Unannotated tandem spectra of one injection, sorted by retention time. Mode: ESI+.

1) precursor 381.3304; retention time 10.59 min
strong (>30%): 381.330
medium (5-30%): 87.044 129.048 145.043 363.318
weak (<5%): 85.101 89.060 113.017 131.027 133.086 147.022 184.889 195.123 196.127 347.288 364.321 365.299 366.301

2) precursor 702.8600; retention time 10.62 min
strong (>30%): 90.977 158.964 226.952
medium (5-30%): 227.956 362.927
weak (<5%): 87.044 294.938 430.914 673.287

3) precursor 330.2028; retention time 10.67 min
strong (>30%): 124.087 165.114 171.014 207.124
medium (5-30%): 83.061 125.091 148.087 155.019 166.098 166.117 208.127 239.113 268.977 307.212
weak (<5%): 125.071 153.003 172.014 223.119

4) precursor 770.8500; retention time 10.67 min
strong (>30%): 90.977 158.964 226.952
medium (5-30%): 87.044 362.927 430.915
weak (<5%): 91.928 159.968 176.942 227.955 294.938 358.820

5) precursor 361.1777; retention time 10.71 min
strong (>30%): 361.178
medium (5-30%): 90.977 103.021 105.001 158.964 184.889
weak (<5%): 77.006 85.101 123.012 199.073 226.952 252.876 268.300 321.241 331.166 345.876

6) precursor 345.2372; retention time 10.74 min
strong (>30%): 345.238
medium (5-30%): 90.977
weak (<5%): 95.016 156.139 232.782 306.201 326.893

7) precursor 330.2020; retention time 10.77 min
strong (>30%): 124.087 165.114 207.124
medium (5-30%): 83.061 148.087 166.097 166.117 171.014 208.128
weak (<5%): 91.928 125.071 125.091 155.019 167.102 239.113 263.309 268.980 330.201

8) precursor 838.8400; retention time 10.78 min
strong (>30%): 158.964 226.952
medium (5-30%): 87.044 90.977 227.955 294.939 362.926 430.915
weak (<5%): 85.102 122.854 183.899 333.164 698.686 732.838

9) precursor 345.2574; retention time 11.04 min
strong (>30%): 156.138
medium (5-30%): 100.076 157.142
weak (<5%): 90.977 107.967 116.052 172.116 304.978

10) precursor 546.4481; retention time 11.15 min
strong (>30%): 343.222 546.448
medium (5-30%): 90.977 107.967 158.964 216.923 226.952 255.232
weak (<5%): 80.948 91.927 109.101 141.032 175.955 209.114 243.942 411.213 514.421 527.016

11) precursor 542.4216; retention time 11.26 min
strong (>30%): 105.034 163.075
medium (5-30%): 87.044 106.037 135.003 164.079 362.342 363.345 542.426
weak (<5%): 81.070 89.060 95.049 109.102 189.170 270.978 293.960 329.327 461.363

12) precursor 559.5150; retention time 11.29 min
strong (>30%): 559.516
weak (<5%): 82.945 90.977 135.002 158.964 197.975 218.918 226.953 230.987 336.824 357.148 466.420

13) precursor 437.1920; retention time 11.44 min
strong (>30%): 437.193
medium (5-30%): 80.948 89.060 90.977 107.967 158.964 216.923
weak (<5%): 133.086 175.953 184.775 233.026 239.148 284.814 301.212 337.718 354.976 404.018

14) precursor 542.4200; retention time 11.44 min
strong (>30%): 105.034 163.075
medium (5-30%): 164.079 362.342 363.344 542.426
weak (<5%): 81.070 95.086 106.037 345.317

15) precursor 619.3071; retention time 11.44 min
strong (>30%): 163.075 619.307
medium (5-30%): 105.034 499.359
weak (<5%): 80.948 90.977 107.966 117.091 158.964 164.079 209.100 216.923 282.349 500.357

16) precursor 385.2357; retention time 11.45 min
strong (>30%): 107.967 385.238
medium (5-30%): 90.977 147.014 175.954 181.950 344.977
weak (<5%): 87.044 165.878 212.206 326.988

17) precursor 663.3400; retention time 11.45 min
strong (>30%): 663.337
medium (5-30%): 87.044 90.977 383.143 439.204 495.266 543.390 551.327 596.428 607.393
weak (<5%): 80.948 107.967 158.964 327.077 496.274 544.396 552.331 608.399

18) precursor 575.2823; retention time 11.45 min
strong (>30%): 371.163 575.282
medium (5-30%): 91.928 105.034 107.967 158.964 163.076 184.889 218.919 226.953 268.978 286.990 344.978 372.166 373.663 439.152 455.336 563.726

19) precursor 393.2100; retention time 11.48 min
strong (>30%): 116.053 172.115
medium (5-30%): 80.948 89.060 90.977 158.964 173.119 195.123 204.087 393.212
weak (<5%): 89.042 97.101 104.008 117.057 128.143 133.086 226.949 338.343

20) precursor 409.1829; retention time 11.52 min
strong (>30%): 116.053 172.115
medium (5-30%): 173.119 204.088
weak (<5%): 89.042 117.057 118.068 128.143 130.068 205.090

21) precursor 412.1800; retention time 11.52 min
strong (>30%): 107.967 116.053 172.115 371.163 372.166
medium (5-30%): 90.977 118.049 173.118 174.111
weak (<5%): 80.948 82.945 117.056 140.959 158.964 175.114 175.955 218.920 301.138

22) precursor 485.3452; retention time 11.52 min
strong (>30%): 485.342
medium (5-30%): 80.948 88.954 90.966 90.977 101.071 107.967 111.095 129.988 133.146 265.963 348.943 379.653

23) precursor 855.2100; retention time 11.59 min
strong (>30%): 855.207
medium (5-30%): 91.057 158.964 226.951 357.068
weak (<5%): 90.976 167.056 243.942 286.011 287.008 301.059 355.071 356.071 358.070 359.067 361.025 362.927 447.905

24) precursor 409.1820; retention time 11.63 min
strong (>30%): 116.053 172.116
medium (5-30%): 90.977 204.087
weak (<5%): 80.948 81.070 89.042 91.927 117.056 156.138 173.118

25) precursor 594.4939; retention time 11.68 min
strong (>30%): 90.977 129.988 145.122 310.310 311.313 344.978 467.141
medium (5-30%): 80.948 103.857 143.186 158.964 181.101 275.034 345.978 404.982 405.981 447.346 468.384

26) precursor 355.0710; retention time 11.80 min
strong (>30%): 91.057 285.009 355.070
medium (5-30%): 82.945 90.977 158.964 268.978 269.981 286.010 303.020
weak (<5%): 75.026 92.057 93.037 114.074 133.086 135.003 226.952 304.020

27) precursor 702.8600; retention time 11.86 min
strong (>30%): 90.977 158.964 226.952
medium (5-30%): 362.927
weak (<5%): 87.044 227.955 294.939 363.932 430.914 613.564 669.431 669.932

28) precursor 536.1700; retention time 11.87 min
strong (>30%): 167.056 299.061
medium (5-30%): 91.057 149.045 239.095 281.050 283.030 300.062 344.977 359.029 415.037 416.037
weak (<5%): 168.056 223.064 225.043 345.977 360.029 503.108

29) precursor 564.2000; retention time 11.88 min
strong (>30%): 282.279 309.326 310.310
medium (5-30%): 90.977 107.967 281.295 282.310 299.305 327.336
weak (<5%): 158.964 167.056 169.115 175.954 184.890 299.061 367.171 419.998 517.156

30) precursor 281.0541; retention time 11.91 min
strong (>30%): 91.057 266.999
medium (5-30%): 107.104 201.151 281.051

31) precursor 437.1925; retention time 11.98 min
strong (>30%): 437.192
medium (5-30%): 80.948 90.977 107.967 216.922
weak (<5%): 80.944 89.060 106.974 133.086 147.014 158.964 222.232 226.951 233.027 239.149 252.104 358.753

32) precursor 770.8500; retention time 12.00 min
strong (>30%): 90.977 158.964 226.952
medium (5-30%): 227.955 362.926 430.914
weak (<5%): 294.939

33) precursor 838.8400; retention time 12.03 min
strong (>30%): 90.977 158.964 226.952
medium (5-30%): 87.044 362.926 430.914
weak (<5%): 91.057 227.955 294.939 299.062 498.905 673.288

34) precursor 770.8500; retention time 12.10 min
strong (>30%): 90.977 158.964 226.952
medium (5-30%): 362.926 430.915
weak (<5%): 227.955 294.939 673.287

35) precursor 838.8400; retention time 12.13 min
strong (>30%): 158.964 226.952
medium (5-30%): 87.044 90.977 362.927 430.915
weak (<5%): 227.955 294.938 363.930

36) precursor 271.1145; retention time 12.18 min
strong (>30%): 135.003 230.140 271.115
medium (5-30%): 124.087 162.998 231.124 254.248
weak (<5%): 90.976 148.087 149.071 153.044 156.195 171.798 184.888 213.114 225.109

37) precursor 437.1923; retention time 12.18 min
strong (>30%): 437.193
medium (5-30%): 80.948 90.976 107.967 158.964 216.923 233.025
weak (<5%): 87.977 89.060 104.008 105.004 147.014 182.154 226.951 272.172 419.170

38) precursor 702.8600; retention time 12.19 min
strong (>30%): 90.977 158.964 226.952
medium (5-30%): 362.927 430.913
weak (<5%): 87.044 159.968 227.955 294.937

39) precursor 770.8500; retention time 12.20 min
strong (>30%): 90.977 158.964 226.952
medium (5-30%): 294.939 362.927 430.914
weak (<5%): 227.955 363.931

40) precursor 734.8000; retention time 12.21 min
strong (>30%): 90.977 158.964 226.952
medium (5-30%): 362.926
weak (<5%): 109.851 159.966 176.131 227.108 283.262 294.939 430.914 623.840 632.577

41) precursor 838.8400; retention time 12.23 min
strong (>30%): 158.964 226.952
medium (5-30%): 87.044 90.977 294.938 362.926 430.914
weak (<5%): 159.968 227.955 363.929 431.917 498.901

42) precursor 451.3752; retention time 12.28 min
strong (>30%): 451.376
medium (5-30%): 80.948 90.977 162.998
weak (<5%): 89.060 91.926 107.967 123.995 129.987 158.965 162.952 202.841 216.923

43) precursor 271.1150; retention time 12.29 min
strong (>30%): 135.003 230.140 271.115
medium (5-30%): 124.086 162.998 231.124 254.248
weak (<5%): 90.977 136.007 148.087 149.071 166.938 184.889 189.112 202.238 225.110

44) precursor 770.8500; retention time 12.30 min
strong (>30%): 90.977 158.964 226.952
medium (5-30%): 362.926 430.914
weak (<5%): 227.955 294.937

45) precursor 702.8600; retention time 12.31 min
strong (>30%): 90.977 158.964 226.952
medium (5-30%): 362.927
weak (<5%): 87.044 159.968 227.955 294.938 363.930 430.914

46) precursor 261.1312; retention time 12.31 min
strong (>30%): 261.131
medium (5-30%): 107.967
weak (<5%): 130.101 185.160 221.162

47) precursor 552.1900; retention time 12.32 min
strong (>30%): 402.964 404.980 405.981
medium (5-30%): 91.057 223.064 225.043 239.095 285.009 299.061 330.960 344.977 355.070 356.071 372.989 373.989 386.970 388.946 403.964

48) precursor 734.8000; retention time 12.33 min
strong (>30%): 90.977 158.964 226.952
medium (5-30%): 294.938 362.927
weak (<5%): 87.044 123.940 135.828 261.984 311.363 430.912 466.726

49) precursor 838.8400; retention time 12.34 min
strong (>30%): 158.964 226.952
medium (5-30%): 87.044 90.977 294.939 362.927 430.914
weak (<5%): 159.967 227.955 363.929 431.917

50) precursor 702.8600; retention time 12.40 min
strong (>30%): 90.977 158.964 226.952
medium (5-30%): 294.938 362.926
weak (<5%): 87.044 227.955 363.929 430.915

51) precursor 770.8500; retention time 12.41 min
strong (>30%): 90.977 158.964 226.952
medium (5-30%): 362.927 430.914
weak (<5%): 159.968 227.955 294.939 363.930

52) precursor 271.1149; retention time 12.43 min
strong (>30%): 135.003 230.140 271.115
medium (5-30%): 148.087 162.998 231.124 254.248
weak (<5%): 87.977 90.977 98.080 107.060 124.087 149.070 150.019 183.164 189.113 225.110

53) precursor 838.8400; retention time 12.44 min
strong (>30%): 158.964 226.952
medium (5-30%): 90.977 294.938 362.927 430.913
weak (<5%): 87.044 159.967 227.956 363.932 431.916 498.899

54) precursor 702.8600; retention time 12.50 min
strong (>30%): 90.977 158.964 226.952
medium (5-30%): 227.955 294.938 362.927 430.914
weak (<5%): 87.044 159.967 363.930

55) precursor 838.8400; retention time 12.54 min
strong (>30%): 158.964 226.952
medium (5-30%): 90.977 294.939 362.926 430.914
weak (<5%): 87.044 227.955 498.901

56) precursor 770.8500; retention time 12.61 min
strong (>30%): 90.977 158.964 226.952
medium (5-30%): 362.927 430.913
weak (<5%): 227.955 294.937 363.931

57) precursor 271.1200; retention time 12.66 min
strong (>30%): 135.003 230.140 231.124
medium (5-30%): 90.977 124.087 148.087 162.998 184.889 189.113 254.247
weak (<5%): 136.006 141.140 213.113 225.110

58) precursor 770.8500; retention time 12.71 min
strong (>30%): 90.977 158.964 226.952
medium (5-30%): 227.955 294.938 362.926 430.914

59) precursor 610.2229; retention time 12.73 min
strong (>30%): 402.964 404.981 405.981
medium (5-30%): 91.057 135.003 239.095 270.978 285.010 310.310 355.069 356.072 386.969 387.968 403.965
weak (<5%): 167.055 282.278 283.261 299.062

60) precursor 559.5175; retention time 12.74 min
strong (>30%): 559.517
medium (5-30%): 519.261
weak (<5%): 82.945 90.977 135.002 158.964 226.951 357.150 391.689

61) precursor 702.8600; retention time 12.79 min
strong (>30%): 90.977 158.964 226.952
medium (5-30%): 87.044 362.926
weak (<5%): 159.968 227.955 294.938 363.931 430.913

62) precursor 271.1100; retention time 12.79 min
strong (>30%): 135.003 230.140 231.125
medium (5-30%): 124.087 136.006 148.087 149.071 162.998 254.247
weak (<5%): 225.108 231.074

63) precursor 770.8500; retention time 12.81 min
strong (>30%): 90.977 158.964 226.952
medium (5-30%): 362.927 430.914
weak (<5%): 227.955 294.939 363.932

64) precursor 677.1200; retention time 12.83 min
strong (>30%): 677.122
weak (<5%): 87.044 90.976 102.045 197.814 234.013 284.806 301.058 341.097 481.130 507.428

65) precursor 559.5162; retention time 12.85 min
strong (>30%): 559.517
medium (5-30%): 519.262
weak (<5%): 90.977 91.928 135.003 135.090 158.965 207.904 218.919 226.952 357.150 397.281 500.867

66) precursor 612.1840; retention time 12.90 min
strong (>30%): 91.057 446.973
medium (5-30%): 285.009 355.070 388.949 390.963 402.963 404.981 405.978 432.992 433.996 447.974 460.951 461.952 462.967 464.981 465.982 478.962

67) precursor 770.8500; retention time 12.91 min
strong (>30%): 90.977 158.964 226.952
medium (5-30%): 362.927 430.914
weak (<5%): 159.967 227.955 294.937

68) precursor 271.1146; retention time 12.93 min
strong (>30%): 135.003 230.140 271.115
medium (5-30%): 162.998 231.125 254.247
weak (<5%): 90.976 112.840 124.087 140.144 148.087 189.113 225.109

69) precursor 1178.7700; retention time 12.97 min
strong (>30%): 158.964 226.952
medium (5-30%): 90.977 362.928 430.914 498.900
weak (<5%): 161.068 247.994 271.211 294.939 427.825 431.913 503.222 566.889 606.574 634.876 681.413 988.787

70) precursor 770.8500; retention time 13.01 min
strong (>30%): 90.977 158.964 226.952
medium (5-30%): 362.926 430.914
weak (<5%): 227.955 294.938 363.930

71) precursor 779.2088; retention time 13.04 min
strong (>30%): 779.209
medium (5-30%): 87.044 90.977 158.964 226.951
weak (<5%): 91.057 91.928 216.827 218.921 296.256 302.063 371.165 507.141

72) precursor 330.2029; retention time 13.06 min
strong (>30%): 124.087 165.114 207.124
medium (5-30%): 83.061 125.091 148.087 166.098 166.117 208.127 230.140
weak (<5%): 84.044 90.977 107.060 125.071 167.101 189.113 190.098 231.124

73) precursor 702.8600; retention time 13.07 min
strong (>30%): 90.977 158.964 226.952
medium (5-30%): 294.938 362.926 430.913
weak (<5%): 159.967 227.955 363.930

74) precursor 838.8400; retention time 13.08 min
strong (>30%): 158.964 226.952 362.927
medium (5-30%): 90.977 294.938 430.914
weak (<5%): 220.935 227.955 288.921 363.930 431.918 498.900 673.292

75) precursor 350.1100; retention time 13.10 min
strong (>30%): 90.977 282.906
medium (5-30%): 84.960 232.928 250.938 257.876 262.876 268.061 269.063 285.870 300.915 309.088
weak (<5%): 80.948 101.931 158.927 159.969 234.874 263.878

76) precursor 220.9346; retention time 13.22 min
strong (>30%): 90.977 111.968 119.049 157.974 178.123
medium (5-30%): 84.960 91.054 129.979 135.044 139.963 163.039 174.985 198.001 198.019 198.979
weak (<5%): 153.980 154.988 163.075

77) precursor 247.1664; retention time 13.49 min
strong (>30%): 124.087 224.927
medium (5-30%): 84.960 201.944 206.949 223.920 224.960 237.908
weak (<5%): 105.138 125.090 148.087 150.938 179.902 181.919 189.113 199.931 247.168

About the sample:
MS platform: Q Exactive
Run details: method: positive mode; run type: blank
Title: Marine DOM Hawaii K-Bay Survey
Repository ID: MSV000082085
